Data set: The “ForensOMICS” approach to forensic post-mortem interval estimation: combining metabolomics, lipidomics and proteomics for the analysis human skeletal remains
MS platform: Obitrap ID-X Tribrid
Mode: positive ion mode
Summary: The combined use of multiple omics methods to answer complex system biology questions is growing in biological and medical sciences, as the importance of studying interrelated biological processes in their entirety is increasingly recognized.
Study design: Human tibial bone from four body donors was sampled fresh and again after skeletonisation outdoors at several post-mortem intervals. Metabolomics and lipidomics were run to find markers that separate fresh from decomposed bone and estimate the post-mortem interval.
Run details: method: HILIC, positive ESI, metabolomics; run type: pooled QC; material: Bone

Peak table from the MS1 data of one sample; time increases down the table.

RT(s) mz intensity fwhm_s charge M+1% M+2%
282 645.4650 6.3e5 2 2 78 -
282 769.5459 6.2e5 7 2 87 -
282 527.4022 5.6e5 7 1 23 -
282 711.5046 4.8e5 2 1 40 -
282 579.4256 4.8e5 4 1 23 -
282 791.5589 4.8e5 2 2 80 -
282 476.3064 4.4e5 7 - - -
282 667.9799 4.3e5 2 1 16 -
285 293.1216 5.5e5 7 - - -
289 112.0867 2.1e6 10 1 5 -
290 136.0615 1.5e6 6 1 5 5
292 329.1816 7.3e5 5 1 13 -
293 128.0816 7.0e6 5 1 6 -
298 184.0635 3.4e6 6 1 5 4
298 206.0455 5.7e5 6 - - -
306 114.0658 4.3e5 2 - - -
307 492.2449 1.3e6 6 1 26 5
308 137.0455 1.7e7 5 1 5 -
308 159.0275 2.2e6 5 1 6 -
310 115.0692 6.5e5 3 - - -
312 114.0659 2.1e7 6 1 0 -
312 115.0692 9.3e5 5 1 3 -
312 227.1247 7.1e5 5 1 9 -
318 160.1330 8.7e5 7 1 8 -
324 104.1071 5.0e6 2 1 6 -
324 121.0645 6.7e5 4 1 8 -
328 104.1067 1.1e8 2 1 6 -
328 637.4676 2.3e6 2 2 42 -
328 615.4547 1.9e6 2 2 43 -
328 703.5073 1.7e6 2 2 64 -
328 659.4808 1.7e6 2 2 90 -
328 681.4935 1.6e6 2 2 84 -
328 747.5332 1.6e6 2 2 62 -
328 725.5203 1.6e6 2 2 62 -
328 769.5456 1.5e6 2 2 63 -
328 689.4911 1.1e6 2 2 53 -
328 645.4652 1.1e6 2 2 73 -
328 791.5590 1.0e6 2 2 97 -
328 571.4284 1.0e6 2 2 67 -
328 593.4416 1.0e6 2 2 115 -
328 623.4518 9.2e5 2 2 73 -
328 557.4126 8.5e5 2 - - -
328 814.0729 8.2e5 2 2 77 -
328 388.2546 8.1e5 2 - - -
328 711.5048 8.0e5 2 2 101 -
328 549.9170 7.8e5 2 - - -
328 432.2801 7.7e5 2 - - -
328 733.5169 7.4e5 2 2 74 -
328 527.4026 7.2e5 2 2 61 -
328 755.5297 6.6e5 2 2 78 -
328 667.4780 6.6e5 2 2 100 -
328 601.9405 6.6e5 2 2 43 -
328 777.5436 6.2e5 2 2 58 -
328 476.3062 6.2e5 2 1 46 -
328 835.5845 6.0e5 2 2 112 -
328 920.6865 5.9e5 2 - - -
328 520.3324 5.5e5 2 - - -
328 579.4253 5.5e5 2 2 71 -
328 687.4306 5.4e5 2 - - -
328 860.6649 5.4e5 2 1 53 -
328 857.5980 5.3e5 2 2 55 -
328 948.7188 5.0e5 2 1 64 -
328 268.1036 5.0e5 6 1 8 -
328 564.3582 4.9e5 2 1 48 -
328 772.6154 4.8e5 2 - - -
328 539.3825 4.3e5 3 - - -
332 104.1067 8.3e7 3 1 0 -
332 130.1588 1.1e6 18 - - -
336 104.1070 4.2e6 2 - - -
343 156.0766 5.2e5 5 1 7 -
345 104.1068 8.7e5 10 - - -
348 146.0809 4.9e5 7 1 8 -
353 130.1588 1.5e6 5 - - -
353 388.2545 5.1e5 4 1 16 -
371 130.0973 1.2e7 7 1 0 -
371 112.0867 2.1e6 7 1 5 -
371 131.1005 6.1e5 7 1 6 -
378 130.1588 1.3e6 57 - - -
378 204.1228 1.3e6 6 1 10 -
378 217.1292 9.6e5 6 - - -
380 725.5198 8.0e5 2 - - -
380 747.5329 7.1e5 2 - - -
380 704.0085 6.7e5 5 - - -
380 476.3063 5.3e5 4 - - -
380 571.9297 5.3e5 2 1 8 -
380 520.3322 4.5e5 4 1 19 -
392 493.2291 1.2e6 6 1 27 4
397 494.8114 2.2e6 2 1 13 3
397 471.7953 1.2e6 2 1 9 -
398 146.1173 2.6e6 7 1 7 -
400 238.0795 1.0e6 6 1 8 -
400 216.0976 6.2e5 6 1 6 -
407 137.0707 1.5e6 6 1 9 -
408 549.2663 7.2e5 5 1 31 5
408 712.3293 4.3e5 4 1 36 9
410 493.2291 4.5e6 5 1 26 5
412 154.1085 7.7e5 4 1 4 -
412 725.5198 6.1e5 3 1 36 -
412 747.5329 5.8e5 3 - - -
426 494.8114 1.3e6 6 1 14 5
426 471.7952 6.9e5 16 - - -
436 303.8833 8.0e5 11 1 6 -
439 118.0972 8.4e5 3 1 4 -
439 137.0707 5.3e5 5 1 8 -
441 116.0816 2.1e6 4 1 4 -
441 550.2500 1.4e6 5 1 28 6
450 146.0922 1.2e6 5 1 6 -
451 141.0656 1.9e6 6 1 7 -
451 123.0551 8.8e5 6 1 6 -
451 159.1238 5.0e5 6 1 7 -
455 713.3129 1.1e6 4 1 40 8
459 152.0565 4.4e5 6 1 6 -
463 313.1502 9.7e5 4 1 11 -
463 384.1879 1.0e6 3 1 20 -
466 550.2499 3.0e6 5 1 26 -
466 659.4806 4.4e5 3 2 67 -
467 130.1588 5.1e5 44 - - -
467 725.5194 4.5e5 2 2 63 -
475 230.1860 7.2e5 3 1 13 -
478 150.1122 5.6e5 5 1 6 -
478 338.0498 4.9e5 5 - - -
478 713.0660 4.3e5 5 1 15 76
479 159.1238 1.5e6 5 1 7 -
486 141.9584 5.9e5 3 - - -
487 132.1017 7.2e5 5 1 8 -
488 166.0861 7.8e5 6 1 9 -
488 120.0806 4.3e5 4 1 10 -
488 145.1082 5.3e6 4 1 5 -
488 290.8469 1.4e6 6 1 3 27
488 542.7307 7.1e5 5 1 6 51
488 122.9243 6.5e5 4 - - -
488 128.0817 6.3e5 4 1 6 -
488 132.1020 6.0e5 2 - - -
489 206.8857 9.1e5 6 1 3 20
489 458.7700 4.9e5 5 1 7 41
501 132.1017 5.0e5 5 1 7 -
503 144.1017 2.1e7 4 1 7 -
506 118.0860 3.9e7 5 1 0 -
506 119.0892 2.1e6 5 1 2 -
517 229.1543 9.5e5 14 1 13 -
518 162.1122 1.2e7 6 1 8 1
522 241.1543 5.3e5 6 1 11 -
537 216.1452 5.4e5 4 1 9 -
538 430.9136 3.6e6 7 1 7 3
538 634.8753 1.8e6 7 1 10 4
538 770.8500 1.7e6 6 1 11 4
538 702.8628 1.6e6 7 1 12 4
538 838.8368 1.5e6 6 1 12 4
538 974.8121 1.1e6 6 1 15 4
538 872.8306 6.5e5 6 1 13 -
538 804.8436 5.0e5 6 - - -
538 226.9512 8.3e6 6 1 3 1
538 362.9263 2.4e6 7 1 6 2
538 566.8878 2.3e6 7 1 9 4
538 498.9010 2.3e6 7 1 9 3
538 906.8244 1.3e6 6 1 16 4
539 158.9638 2.0e6 6 1 3 1
539 940.8184 5.4e5 6 1 21 -
547 200.2370 5.8e5 264 1 16 -
549 116.0704 2.1e6 6 1 6 -
549 202.1296 1.1e6 4 1 6 -
567 126.0217 8.7e5 5 1 2 5
568 169.9855 7.1e5 5 - - -
574 143.0813 6.9e6 4 1 7 -
574 236.1488 8.0e5 4 1 11 -
576 226.9511 7.6e5 17 - - -
586 173.0918 5.0e5 4 1 8 -
588 132.0765 9.2e6 4 1 4 -
588 176.0403 5.4e5 4 1 5 -
588 136.0479 5.2e5 4 1 4 -
588 154.0584 5.0e5 4 1 5 -
593 126.0547 5.9e5 36 - - -
602 126.0548 7.4e5 10 - - -
611 181.0581 4.7e5 4 1 7 -
611 159.0762 3.8e6 5 1 7 1
612 141.9584 5.2e5 2 - - -
625 126.0547 7.8e5 19 - - -
632 141.9583 1.4e6 2 - - -
632 182.9848 6.4e5 2 - - -
638 141.9584 5.3e5 5 - - -
640 126.0547 9.4e5 7 - - -
659 126.0547 1.1e6 19 - - -
661 126.0547 1.2e6 4 - - -
698 126.0547 1.2e6 35 - - -
717 126.0547 1.4e6 20 - - -
717 124.0868 4.5e5 2 - - -
723 126.0548 1.3e6 11 - - -
723 124.0867 5.4e5 3 1 6 -
730 124.0867 4.8e5 2 - - -
751 124.0867 5.2e5 6 - - -
753 126.0547 1.2e6 25 1 7 -
756 124.0867 6.3e5 2 - - -
769 124.0867 6.8e5 3 - - -
780 151.0350 4.3e5 12 1 13 16
780 124.0867 6.3e5 3 1 8 -
789 124.0867 7.7e5 4 1 7 -
795 126.0547 1.5e6 36 - - -
795 124.0867 7.5e5 2 - - -
803 124.0867 6.0e5 3 1 8 -
812 124.0867 5.3e5 2 1 7 -
